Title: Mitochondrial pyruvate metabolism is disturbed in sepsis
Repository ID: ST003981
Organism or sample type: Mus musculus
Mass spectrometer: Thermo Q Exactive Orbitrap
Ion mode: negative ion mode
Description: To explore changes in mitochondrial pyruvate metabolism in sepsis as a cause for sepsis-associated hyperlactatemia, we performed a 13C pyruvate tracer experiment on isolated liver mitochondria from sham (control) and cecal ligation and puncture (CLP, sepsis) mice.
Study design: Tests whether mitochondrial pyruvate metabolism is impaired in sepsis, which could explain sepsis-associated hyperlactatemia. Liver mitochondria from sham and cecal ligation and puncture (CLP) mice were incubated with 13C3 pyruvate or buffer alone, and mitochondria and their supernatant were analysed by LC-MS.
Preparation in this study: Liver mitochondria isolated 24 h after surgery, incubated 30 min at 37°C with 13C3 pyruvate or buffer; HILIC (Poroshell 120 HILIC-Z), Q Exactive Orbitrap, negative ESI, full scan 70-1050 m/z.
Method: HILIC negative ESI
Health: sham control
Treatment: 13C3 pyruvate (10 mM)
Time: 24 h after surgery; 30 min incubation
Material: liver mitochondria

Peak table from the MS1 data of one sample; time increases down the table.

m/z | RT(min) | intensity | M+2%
268.190 | 26.89 | 1.2e7 | -
125.097 | 26.89 | 1.6e6 | -
352.210 | 26.89 | 5.6e5 | -
209.165 | 26.89 | 5.1e5 | -
313.211 | 26.90 | 1.8e6 | -
372.237 | 26.92 | 1.4e6 | -
265.180 | 26.92 | 1.3e6 | -
262.180 | 26.92 | 8.9e5 | -
413.300 | 26.94 | 2.2e6 | -
290.196 | 26.94 | 1.5e6 | -
158.126 | 26.94 | 1.2e6 | -
716.531 | 26.96 | 8.7e5 | -
293.186 | 26.97 | 1.3e6 | -
650.474 | 26.97 | 1.1e6 | -
666.469 | 26.97 | 5.9e5 | -
463.247 | 26.97 | 5.2e5 | -
652.490 | 26.97 | 4.9e5 | -
735.526 | 26.98 | 2.8e6 | -
467.184 | 26.98 | 1.4e6 | -
449.262 | 26.99 | 3.5e6 | -
368.256 | 26.99 | 1.1e6 | -
430.254 | 26.99 | 6.0e5 | -
367.274 | 27.01 | 4.9e5 | -
367.270 | 27.02 | 1.2e6 | -
677.484 | 27.03 | 1.2e6 | -
757.507 | 27.03 | 8.1e5 | -
648.458 | 27.03 | 5.1e5 | -
309.217 | 27.04 | 4.0e6 | -
707.567 | 27.04 | 9.1e5 | -
169.123 | 27.05 | 9.0e5 | -
279.178 | 27.05 | 5.9e5 | -
305.206 | 27.05 | 4.8e5 | -
395.290 | 27.07 | 2.3e6 | -
451.305 | 27.07 | 6.5e5 | -
415.316 | 27.07 | 5.7e5 | -
394.258 | 27.08 | 5.7e5 | -
409.342 | 27.08 | 5.0e5 | -
169.087 | 27.09 | 9.0e5 | -
339.299 | 27.10 | 7.4e6 | -
220.133 | 27.10 | 7.5e5 | -
285.217 | 27.10 | 6.8e5 | -
212.201 | 27.10 | 6.7e5 | -
396.293 | 27.10 | 5.7e5 | -
349.247 | 27.11 | 5.4e6 | -
237.136 | 27.11 | 2.7e6 | -
245.186 | 27.11 | 2.1e6 | -
662.474 | 27.11 | 4.7e5 | -
278.175 | 27.11 | 3.3e6 | -
401.328 | 27.11 | 5.1e5 | -
366.299 | 27.12 | 5.7e5 | -
381.190 | 27.12 | 4.6e5 | -
295.201 | 27.14 | 3.5e6 | -
399.285 | 27.14 | 1.9e6 | -
350.251 | 27.14 | 1.1e6 | -
293.222 | 27.14 | 8.1e5 | -
315.227 | 27.14 | 7.4e5 | -
181.123 | 27.14 | 6.5e5 | -
480.343 | 27.15 | 1.4e6 | -
252.196 | 27.15 | 1.4e6 | -
382.221 | 27.15 | 5.3e5 | -
330.182 | 27.16 | 9.0e5 | -
422.293 | 27.16 | 8.8e5 | -
408.308 | 27.17 | 2.4e6 | -
666.614 | 27.17 | 9.6e5 | -
327.190 | 27.17 | 8.8e5 | -
296.204 | 27.17 | 6.0e5 | -
354.226 | 27.18 | 1.4e7 | -
334.237 | 27.18 | 4.7e6 | -
375.276 | 27.18 | 1.4e6 | -
355.221 | 27.18 | 8.6e5 | -
386.253 | 27.18 | 6.8e5 | -
621.520 | 27.18 | 6.7e5 | -
514.284 | 27.19 | 4.1e6 | -
168.103 | 27.19 | 8.4e5 | -
547.327 | 27.19 | 4.9e5 | -
251.152 | 27.20 | 3.8e6 | -
414.368 | 27.20 | 1.4e6 | -
436.309 | 27.20 | 6.4e5 | -
409.311 | 27.20 | 6.4e5 | -
607.505 | 27.22 | 4.7e5 | -
653.619 | 27.23 | 8.6e5 | -
435.285 | 27.24 | 2.1e6 | -
227.212 | 27.24 | 8.1e5 | -
329.242 | 27.25 | 2.9e6 | -
316.211 | 27.25 | 7.8e5 | -
290.175 | 27.25 | 4.6e5 | -
312.177 | 27.27 | 3.5e6 | -
325.157 | 27.27 | 5.6e5 | -
126.129 | 27.28 | 2.6e6 | -
252.159 | 27.28 | 1.7e6 | -
394.269 | 27.28 | 1.3e6 | -
570.485 | 27.28 | 8.4e5 | -
525.390 | 27.28 | 7.8e5 | -
234.149 | 27.28 | 7.2e5 | -
501.390 | 27.28 | 6.2e5 | -
326.162 | 27.28 | 5.7e5 | -
394.180 | 27.28 | 5.6e5 | -
278.211 | 27.28 | 4.9e5 | -
330.226 | 27.29 | 4.2e6 | -
299.232 | 27.29 | 1.8e6 | -
557.490 | 27.29 | 7.7e5 | -
313.200 | 27.29 | 4.9e5 | -
270.206 | 27.30 | 7.0e6 | -
609.521 | 27.30 | 7.4e5 | -
397.305 | 27.32 | 1.8e6 | -
513.390 | 27.32 | 1.1e6 | -
340.177 | 27.32 | 4.9e5 | -
369.237 | 27.33 | 1.7e6 | -
267.207 | 27.33 | 4.8e5 | -
337.284 | 27.34 | 1.6e6 | -
251.175 | 27.34 | 8.7e5 | -
331.230 | 27.34 | 7.6e5 | -
387.248 | 27.34 | 7.2e5 | -
306.182 | 27.36 | 5.3e5 | -
224.201 | 27.38 | 7.3e5 | -
511.375 | 27.39 | 6.7e5 | -
318.182 | 27.40 | 1.4e6 | -
362.279 | 27.41 | 1.0e6 | -
509.359 | 27.42 | 7.2e5 | -
325.248 | 27.42 | 6.3e5 | -
294.217 | 27.42 | 5.1e5 | -
277.179 | 27.44 | 6.2e6 | -
329.206 | 27.44 | 1.2e6 | -
316.166 | 27.44 | 6.9e5 | -
237.116 | 27.45 | 7.1e5 | -
167.071 | 27.46 | 5.8e5 | -
313.248 | 27.47 | 1.1e6 | -
394.350 | 27.48 | 1.6e6 | -
419.290 | 27.48 | 1.1e6 | -
194.154 | 27.48 | 5.7e5 | -
410.253 | 27.48 | 5.6e5 | -
331.237 | 27.49 | 5.8e5 | -
395.242 | 27.50 | 1.8e6 | -
429.324 | 27.50 | 7.6e5 | -
283.190 | 27.50 | 5.9e5 | -
393.346 | 27.52 | 6.5e6 | -
250.144 | 27.54 | 3.8e6 | -
454.372 | 27.54 | 1.9e6 | -
332.269 | 27.54 | 8.4e5 | -
455.311 | 27.54 | 4.9e5 | -
297.188 | 27.55 | 6.0e5 | -
347.226 | 27.56 | 6.8e5 | -
453.368 | 27.56 | 6.8e6 | -
254.211 | 27.56 | 1.7e6 | -
287.221 | 27.56 | 7.2e5 | -
451.280 | 27.56 | 5.8e5 | -
309.253 | 27.57 | 5.2e6 | -
345.229 | 27.57 | 2.2e6 | -
397.269 | 27.57 | 9.1e5 | -
531.332 | 27.57 | 6.0e5 | -
536.406 | 27.57 | 4.7e5 | -
348.216 | 27.58 | 1.8e6 | -
206.154 | 27.58 | 5.7e5 | -
451.305 | 27.58 | 4.6e5 | -
381.274 | 27.59 | 6.5e6 | -
294.206 | 27.60 | 1.9e6 | -
310.256 | 27.60 | 9.1e5 | -
393.226 | 27.61 | 9.6e5 | -
193.123 | 27.62 | 1.8e6 | -
321.253 | 27.62 | 7.2e5 | -
592.469 | 27.64 | 6.2e5 | -
357.310 | 27.66 | 5.7e5 | -
421.269 | 27.68 | 6.3e5 | -
437.337 | 27.69 | 1.4e6 | -
316.247 | 27.69 | 1.2e6 | -
565.422 | 27.69 | 5.7e5 | -
408.308 | 27.70 | 1.2e6 | -
364.208 | 27.70 | 1.2e6 | -
239.164 | 27.71 | 5.0e5 | -
482.395 | 27.71 | 4.9e5 | -
312.216 | 27.74 | 9.2e6 | -
394.258 | 27.74 | 2.1e6 | -
253.199 | 27.74 | 5.4e5 | -
338.231 | 27.75 | 4.4e6 | -
272.222 | 27.75 | 1.3e6 | -
252.196 | 27.77 | 2.9e6 | -
337.248 | 27.77 | 1.5e6 | -
285.125 | 27.78 | 2.2e6 | -
192.139 | 27.78 | 2.0e6 | -
172.134 | 27.78 | 1.5e6 | -
366.226 | 27.78 | 6.7e5 | -
277.143 | 27.79 | 8.0e5 | -
409.342 | 27.83 | 7.3e6 | -
256.227 | 27.83 | 9.0e5 | -
208.097 | 27.83 | 8.2e5 | -
532.375 | 27.84 | 4.8e5 | -
288.216 | 27.86 | 6.8e5 | -
427.316 | 27.88 | 8.5e5 | -
437.301 | 27.90 | 9.4e5 | -
255.159 | 27.90 | 4.7e5 | -
445.198 | 27.91 | 1.1e6 | -
498.354 | 27.91 | 9.3e5 | -
455.384 | 27.91 | 4.6e5 | -
302.232 | 27.92 | 7.9e5 | -
103.040 | 27.93 | 7.5e6 | -
125.097 | 27.93 | 9.5e5 | -
294.217 | 27.93 | 7.0e5 | -
395.362 | 27.93 | 6.9e5 | -
375.276 | 27.95 | 5.3e6 | 29
401.327 | 27.96 | 8.3e5 | -
171.139 | 27.97 | 4.1e6 | -
308.221 | 27.97 | 2.4e6 | -
335.268 | 27.97 | 8.6e5 | -
283.238 | 27.98 | 2.4e6 | -
294.242 | 27.98 | 1.3e6 | -
385.305 | 28.00 | 1.0e6 | -
481.327 | 28.00 | 9.1e5 | -
451.305 | 28.01 | 5.6e5 | -
343.258 | 28.01 | 3.5e6 | -
323.232 | 28.01 | 2.9e6 | -
457.279 | 28.01 | 1.5e6 | -
383.253 | 28.01 | 1.5e6 | -
213.197 | 28.01 | 8.6e5 | -
428.311 | 28.02 | 6.0e5 | -
414.303 | 28.02 | 5.6e5 | -
483.306 | 28.02 | 4.8e5 | -
396.274 | 28.03 | 1.7e6 | -
359.253 | 28.03 | 1.3e6 | -
379.258 | 28.03 | 6.3e5 | -
339.299 | 28.04 | 3.0e6 | -
357.237 | 28.05 | 3.1e6 | -
263.212 | 28.05 | 1.5e6 | -
383.326 | 28.05 | 7.3e5 | -
353.278 | 28.06 | 1.6e6 | -
313.237 | 28.06 | 8.0e5 | -
479.311 | 28.08 | 1.1e6 | -
320.221 | 28.09 | 1.7e6 | -
360.237 | 28.09 | 1.2e6 | -
356.261 | 28.09 | 5.0e5 | -
249.148 | 28.10 | 2.1e6 | -
309.205 | 28.10 | 1.5e6 | -
285.206 | 28.10 | 1.4e6 | -
325.211 | 28.10 | 1.2e6 | -
317.198 | 28.10 | 8.6e5 | -
383.289 | 28.10 | 5.4e5 | -
281.222 | 28.11 | 8.6e6 | -
341.242 | 28.11 | 6.7e6 | -
246.112 | 28.11 | 8.1e5 | -
291.159 | 28.12 | 6.7e5 | -
279.195 | 28.15 | 3.0e6 | -
248.164 | 28.16 | 1.1e7 | -
384.237 | 28.16 | 9.2e5 | -
509.359 | 28.16 | 8.5e5 | -
268.227 | 28.16 | 7.2e5 | -
139.076 | 28.17 | 3.1e6 | -
400.269 | 28.17 | 5.4e5 | -
283.209 | 28.18 | 8.3e6 | -
299.232 | 28.18 | 4.6e6 | -
370.221 | 28.18 | 5.7e5 | -
329.250 | 28.18 | 5.2e5 | -
262.180 | 28.19 | 1.2e6 | -
412.316 | 28.19 | 5.1e5 | -
456.306 | 28.20 | 5.1e5 | -
241.180 | 28.20 | 4.8e5 | -
328.247 | 28.21 | 2.3e6 | -
368.242 | 28.21 | 1.7e6 | -
511.375 | 28.21 | 1.0e6 | -
331.230 | 28.21 | 6.2e5 | -
359.081 | 28.21 | 5.5e5 | -
126.092 | 28.23 | 5.8e5 | -
414.368 | 28.23 | 5.5e5 | -
141.092 | 28.24 | 1.2e7 | -
409.305 | 28.24 | 7.9e6 | 3
320.198 | 28.24 | 3.6e6 | 33
330.226 | 28.24 | 3.4e6 | -
318.182 | 28.24 | 2.5e6 | -
320.179 | 28.24 | 8.2e5 | -
498.288 | 28.24 | 7.2e6 | 4
252.159 | 28.24 | 2.4e6 | -
337.236 | 28.24 | 5.8e5 | -
316.211 | 28.25 | 5.3e5 | -
481.279 | 28.26 | 5.4e5 | -
428.283 | 28.26 | 5.3e5 | -
296.221 | 28.27 | 8.3e5 | -
310.237 | 28.28 | 2.2e6 | -
279.206 | 28.28 | 2.1e6 | -
323.195 | 28.29 | 5.1e5 | -
427.280 | 28.31 | 2.2e6 | -
469.327 | 28.33 | 8.3e5 | -
264.196 | 28.34 | 2.2e6 | -
463.316 | 28.34 | 1.4e6 | -
361.268 | 28.34 | 5.9e5 | -
183.139 | 28.35 | 1.2e6 | -
313.077 | 28.35 | 8.7e5 | -
407.279 | 28.35 | 6.4e5 | -
257.211 | 28.35 | 5.2e5 | -
484.411 | 28.36 | 5.7e5 | -
371.253 | 28.37 | 3.3e6 | -
419.103 | 28.37 | 9.3e5 | -
251.152 | 28.38 | 5.9e5 | -
361.236 | 28.43 | 8.8e5 | -
314.232 | 28.43 | 8.1e5 | -
358.257 | 28.46 | 3.3e6 | -
425.300 | 28.46 | 2.8e6 | -
407.290 | 28.46 | 1.4e6 | -
372.256 | 28.46 | 7.0e5 | -
351.263 | 28.47 | 1.0e7 | -
371.326 | 28.47 | 3.9e6 | -
185.154 | 28.48 | 3.1e6 | -
169.017 | 28.48 | 1.9e6 | -
392.362 | 28.48 | 5.4e5 | -
352.266 | 28.50 | 2.0e6 | -
372.329 | 28.50 | 8.7e5 | -
387.240 | 28.51 | 5.8e5 | -
555.349 | 28.51 | 4.7e5 | -
302.187 | 28.52 | 1.4e6 | -
467.311 | 28.52 | 4.9e5 | -
222.149 | 28.53 | 1.0e6 | -
266.211 | 28.54 | 1.1e7 | -
281.211 | 28.54 | 1.6e6 | -
368.151 | 28.54 | 5.1e5 | -
304.184 | 28.55 | 5.0e5 | -
435.321 | 28.55 | 4.7e5 | -
423.284 | 28.56 | 1.2e6 | -
393.274 | 28.57 | 1.6e6 | -
453.295 | 28.57 | 6.3e5 | -
355.294 | 28.57 | 6.3e5 | -
94.980 | 28.57 | 5.5e5 | -
399.240 | 28.57 | 4.9e5 | -
363.263 | 28.58 | 1.2e6 | -
451.316 | 28.59 | 7.2e5 | -
347.203 | 28.60 | 5.8e5 | -
233.154 | 28.61 | 4.0e6 | -
326.242 | 28.61 | 4.8e5 | -
309.253 | 28.62 | 8.6e5 | -
477.332 | 28.63 | 1.9e6 | -
328.238 | 28.63 | 1.1e6 | -
349.283 | 28.63 | 6.1e5 | -
346.200 | 28.64 | 2.6e6 | -
411.285 | 28.64 | 2.1e6 | -
350.231 | 28.64 | 1.9e6 | -
267.215 | 28.64 | 1.7e6 | -
554.346 | 28.64 | 1.6e6 | -
279.195 | 28.64 | 8.0e5 | -
382.258 | 28.64 | 7.6e5 | -
417.310 | 28.64 | 4.6e5 | -
322.237 | 28.65 | 9.2e5 | -
401.300 | 28.65 | 5.8e5 | -
221.154 | 28.66 | 2.6e6 | -
302.232 | 28.66 | 1.1e6 | -
311.221 | 28.66 | 1.1e6 | -
265.137 | 28.66 | 5.6e5 | -
352.210 | 28.66 | 4.8e5 | -
161.045 | 28.67 | 4.8e6 | -
96.960 | 28.69 | 9.0e5 | -
266.146 | 28.70 | 1.1e6 | -
354.262 | 28.70 | 1.5e6 | -
398.289 | 28.70 | 1.1e6 | -
423.321 | 28.70 | 9.3e5 | -
96.959 | 28.70 | 5.1e5 | -
347.148 | 28.71 | 6.7e5 | -
429.295 | 28.72 | 1.3e6 | -
295.237 | 28.72 | 6.2e5 | -
198.157 | 28.72 | 4.9e5 | -
415.316 | 28.73 | 1.1e6 | -
268.146 | 28.73 | 9.0e5 | -
299.232 | 28.74 | 2.7e6 | -
436.317 | 28.74 | 1.4e6 | -
384.273 | 28.75 | 9.4e5 | -
368.326 | 28.75 | 4.9e5 | -
197.154 | 28.77 | 4.1e6 | -
444.306 | 28.78 | 1.0e6 | -
419.253 | 28.78 | 5.1e5 | -
265.154 | 28.79 | 1.0e6 | -
352.247 | 28.80 | 2.6e6 | -
384.284 | 28.80 | 5.8e5 | -
300.235 | 28.81 | 5.4e5 | -
399.285 | 28.82 | 2.6e6 | -
262.180 | 28.82 | 1.2e6 | -
338.268 | 28.82 | 6.2e5 | -
254.248 | 28.82 | 5.0e5 | -
370.258 | 28.83 | 1.3e6 | -
480.343 | 28.84 | 4.7e5 | -
247.169 | 28.85 | 5.7e5 | -
453.368 | 28.87 | 8.4e6 | 4
267.195 | 28.87 | 1.8e6 | -
429.324 | 28.87 | 9.5e5 | -
393.346 | 28.88 | 6.4e6 | -
439.353 | 28.88 | 5.5e5 | -
353.250 | 28.90 | 5.5e5 | -
297.151 | 28.92 | 1.3e7 | 5
394.350 | 28.92 | 1.7e6 | -
392.242 | 28.96 | 8.9e5 | -
243.195 | 28.97 | 1.6e6 | -
271.227 | 29.01 | 2.9e6 | -
437.337 | 29.02 | 1.3e6 | -
311.269 | 29.03 | 9.6e5 | -
466.364 | 29.06 | 4.8e5 | -
295.226 | 29.07 | 5.1e6 | -
332.221 | 29.07 | 6.9e5 | -
310.175 | 29.08 | 5.5e6 | -
347.231 | 29.08 | 4.8e5 | -
343.294 | 29.08 | 4.7e5 | -
475.317 | 29.09 | 5.9e5 | -
199.170 | 29.10 | 6.2e6 | -
441.295 | 29.10 | 1.6e6 | -
346.257 | 29.10 | 1.0e6 | -
433.306 | 29.11 | 1.8e6 | -
221.154 | 29.11 | 1.3e6 | -
465.332 | 29.14 | 1.7e6 | -
